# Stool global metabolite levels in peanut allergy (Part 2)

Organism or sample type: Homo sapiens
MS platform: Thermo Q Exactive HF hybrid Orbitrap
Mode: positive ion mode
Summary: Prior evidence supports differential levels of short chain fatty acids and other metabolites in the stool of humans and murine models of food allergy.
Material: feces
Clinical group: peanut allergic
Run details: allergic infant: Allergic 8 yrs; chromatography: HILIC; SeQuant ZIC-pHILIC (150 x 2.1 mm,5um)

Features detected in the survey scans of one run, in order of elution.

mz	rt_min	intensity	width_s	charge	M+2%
256.1190	4.53	1.4e5	23	-	-
267.1352	4.53	1.4e5	15	-	-
411.1573	4.53	1.2e5	70	-	-
306.1171	4.53	1.2e5	31	-	-
228.1234	4.55	2.8e5	16	-	-
162.0173	4.55	2.6e5	15	-	-
244.1171	4.55	2.0e5	44	-	-
268.1281	4.55	1.4e5	38	-	-
262.1661	4.55	1.2e5	75	-	-
145.0976	4.55	1.2e5	16	-	-
325.1770	4.57	4.5e5	10	-	-
204.0696	4.57	1.7e5	12	-	-
323.1587	4.57	1.7e5	88	-	-
121.0400	4.57	1.6e5	20	-	-
127.0872	4.57	1.5e5	11	-	-
144.0660	4.59	1.4e5	43	-	-
248.1143	4.61	6.7e5	15	-	-
234.1341	4.61	2.7e5	11	-	-
198.0762	4.61	2.2e5	13	-	-
90.0919	4.61	2.1e5	7	-	-
230.1023	4.61	1.9e5	35	-	-
79.0219	4.61	1.6e5	18	-	-
201.0954	4.61	1.5e5	45	-	-
411.1529	4.61	1.4e5	75	-	-
237.1232	4.61	1.4e5	48	-	-
130.9668	4.61	1.3e5	5	-	-
251.1029	4.63	5.9e5	15	1	-
233.9151	4.63	4.6e5	10	-	-
235.9127	4.63	4.3e5	5	-	-
266.1399	4.63	1.6e5	23	-	-
102.0919	4.63	1.5e5	19	-	-
198.0845	4.63	1.5e5	37	-	-
323.1616	4.63	1.5e5	52	-	-
204.0691	4.63	1.4e5	27	-	-
194.0817	4.63	1.3e5	16	-	-
179.0707	4.63	1.2e5	40	-	-
255.1586	4.63	1.2e5	37	-	-
324.1425	4.65	2.0e5	90	-	-
146.0814	4.65	1.3e5	26	-	-
235.9137	4.67	3.1e5	11	-	-
123.0557	4.70	5.2e5	13	-	-
246.1328	4.70	2.2e5	24	-	-
201.1237	4.70	1.6e5	33	-	-
130.9671	4.70	1.3e5	10	-	-
130.0866	4.70	1.2e5	23	-	-
254.1031	4.72	2.6e5	23	-	-
268.1191	4.72	2.2e5	30	-	-
90.0557	4.72	1.3e5	18	-	-
310.1486	4.72	1.2e5	50	-	-
233.1215	4.74	1.8e5	27	-	-
208.0974	4.74	1.5e5	12	-	-
128.1074	4.74	1.2e5	32	-	-
230.1025	4.76	2.1e5	19	-	-
243.1332	4.76	1.5e5	67	-	-
319.1295	4.76	1.2e5	18	-	-
211.1081	4.78	7.0e5	54	-	-
213.1237	4.78	6.3e5	41	-	-
250.1080	4.78	5.9e5	13	-	-
191.0455	4.78	3.3e5	36	-	-
231.1595	4.78	2.3e5	32	-	-
138.0585	4.78	1.3e5	8	-	-
153.0663	4.78	1.2e5	25	-	-
217.0709	4.78	1.2e5	24	-	-
216.0948	4.80	3.4e5	31	-	-
246.1338	4.80	3.1e5	42	-	-
228.1234	4.80	2.7e5	32	-	-
324.1456	4.80	2.4e5	27	-	-
171.0768	4.80	2.4e5	22	-	-
218.1032	4.80	1.7e5	10	-	-
140.0711	4.83	3.2e5	45	-	-
211.1447	4.85	1.4e5	31	-	-
250.1084	4.87	2.3e5	9	-	-
215.1393	4.87	2.3e5	12	-	-
97.0403	4.87	2.1e5	14	-	-
237.0738	4.89	3.4e5	33	-	-
264.1451	4.89	2.7e5	22	-	-
232.1549	4.91	1.3e5	63	-	-
135.1172	4.93	2.7e5	49	-	-
167.0931	4.93	2.3e5	22	-	-
319.1277	4.93	1.3e5	37	-	-
195.1383	4.95	5.7e5	47	1	-
237.0740	4.95	3.4e5	12	-	-
162.1127	4.95	2.9e5	25	-	-
138.0587	4.95	2.6e5	22	-	-
151.0758	4.95	1.7e5	33	-	-
141.0663	4.95	1.7e5	25	-	-
194.1180	4.95	1.5e5	51	-	-
222.1163	4.95	1.4e5	22	-	-
133.0863	4.95	1.4e5	21	-	-
230.1104	4.95	1.4e5	31	-	-
218.1020	4.98	2.0e5	30	-	-
204.1597	4.98	1.4e5	38	-	-
169.0863	5.00	4.0e5	52	-	-
227.1034	5.00	3.4e5	12	-	-
231.1600	5.00	2.0e5	18	-	-
168.0773	5.00	1.5e5	10	-	-
269.1010	5.00	1.2e5	38	-	-
264.1433	5.02	3.5e5	29	-	-
211.0970	5.02	2.8e5	39	-	-
215.1394	5.02	2.8e5	22	-	-
239.1028	5.02	2.2e5	45	-	-
220.1183	5.02	1.8e5	14	-	-
262.1637	5.02	1.3e5	65	-	-
254.1021	5.04	6.4e5	29	-	-
197.0384	5.04	2.4e5	25	-	-
227.1391	5.04	1.9e5	49	-	-
222.0762	5.04	1.6e5	45	-	-
496.2886	5.04	1.5e5	33	-	-
273.0957	5.04	1.4e5	22	-	-
226.0261	5.04	1.3e5	20	-	-
206.1025	5.04	1.2e5	28	-	-
269.0983	5.04	1.2e5	24	-	-
258.1454	5.06	7.0e5	25	1	-
230.1389	5.06	3.8e5	72	-	-
460.1990	5.06	3.5e5	8	-	-
236.1841	5.06	3.3e5	35	-	-
234.1336	5.06	2.9e5	56	-	-
402.1994	5.06	1.9e5	43	-	-
168.0771	5.06	1.8e5	17	-	-
217.1073	5.06	1.7e5	32	-	-
215.1217	5.06	1.4e5	21	-	-
182.0308	5.06	1.2e5	24	-	-
227.1281	5.09	3.3e5	26	-	-
470.2631	5.09	2.8e5	34	1	-
314.1795	5.09	2.6e5	43	-	-
239.1032	5.09	2.4e5	37	-	-
209.1174	5.09	2.0e5	53	-	-
402.1948	5.09	1.9e5	48	-	-
264.1076	5.09	1.7e5	33	-	-
273.0979	5.09	1.7e5	24	-	-
319.1366	5.09	1.4e5	29	-	-
157.0611	5.09	1.3e5	29	-	-
226.0274	5.09	1.2e5	27	-	-
186.1128	5.13	3.6e5	102	-	-
227.1027	5.13	3.4e5	21	-	-
123.0481	5.13	1.2e5	12	-	-
222.1167	5.13	1.2e5	14	-	-
241.1178	5.15	4.4e5	12	-	-
314.1821	5.15	2.5e5	42	-	-
169.0975	5.17	3.5e5	80	-	-
212.1285	5.17	1.2e5	55	-	-
180.0658	5.19	2.4e5	37	-	-
251.1022	5.22	3.1e5	38	-	-
236.1838	5.22	3.0e5	21	-	-
288.1454	5.22	2.3e5	63	-	-
113.0714	5.22	2.0e5	20	-	-
253.1176	5.22	1.8e5	71	-	-
215.0553	5.22	1.7e5	36	-	-
125.0713	5.22	1.6e5	22	-	-
281.1144	5.22	1.3e5	48	-	-
210.0766	5.22	1.2e5	14	-	-
190.0502	5.24	7.0e5	29	1	-
226.1193	5.24	6.9e5	26	-	-
231.0844	5.24	6.4e5	21	-	-
460.1955	5.24	5.3e5	47	-	-
237.0981	5.24	3.5e5	21	-	-
251.1035	5.24	3.2e5	26	-	-
211.1083	5.24	2.9e5	7	-	-
470.2678	5.24	2.3e5	37	-	-
202.1439	5.24	1.9e5	35	-	-
227.1507	5.24	1.5e5	29	-	-
246.0786	5.24	1.4e5	45	-	-
264.1969	5.24	1.2e5	55	-	-
306.2412	5.26	1.4e5	41	-	-
160.1336	5.26	1.3e5	13	-	-
288.1430	5.28	2.4e5	62	-	-
132.1024	5.28	1.8e5	48	-	-
274.1272	5.28	1.5e5	32	-	-
254.1397	5.28	1.3e5	35	-	-
310.1298	5.28	1.2e5	113	-	-
167.0819	5.31	3.6e5	90	-	-
208.1184	5.31	3.1e5	20	-	-
227.1391	5.31	2.3e5	49	-	-
264.1101	5.31	1.7e5	34	-	-
203.0914	5.31	1.6e5	16	-	-
200.1114	5.31	1.5e5	13	-	-
306.2442	5.31	1.4e5	36	-	-
217.1192	5.31	1.3e5	11	-	-
97.0290	5.33	1.5e5	22	-	-
271.1276	5.33	1.2e5	25	-	-
224.1031	5.35	4.3e5	27	-	-
206.0927	5.35	2.9e5	26	-	-
240.1452	5.35	1.6e5	19	-	-
460.1987	5.38	5.0e5	24	1	-
298.1271	5.38	2.6e5	33	-	-
234.0876	5.38	1.8e5	27	-	-
170.0927	5.38	1.8e5	22	-	-
164.0709	5.38	1.5e5	39	-	-
336.1647	5.38	1.4e5	32	-	-
156.1022	5.40	2.1e5	55	-	-
122.0546	5.40	1.6e5	17	-	-
461.1979	5.40	1.4e5	25	-	-
281.1119	5.40	1.4e5	46	-	-
215.0559	5.40	1.3e5	16	-	-
237.0988	5.42	3.6e5	17	-	-
206.0931	5.42	2.3e5	9	-	-
215.1028	5.42	2.1e5	49	-	-
134.0815	5.42	2.0e5	16	-	-
225.0878	5.42	1.6e5	39	-	-
227.1398	5.42	1.4e5	6	-	-
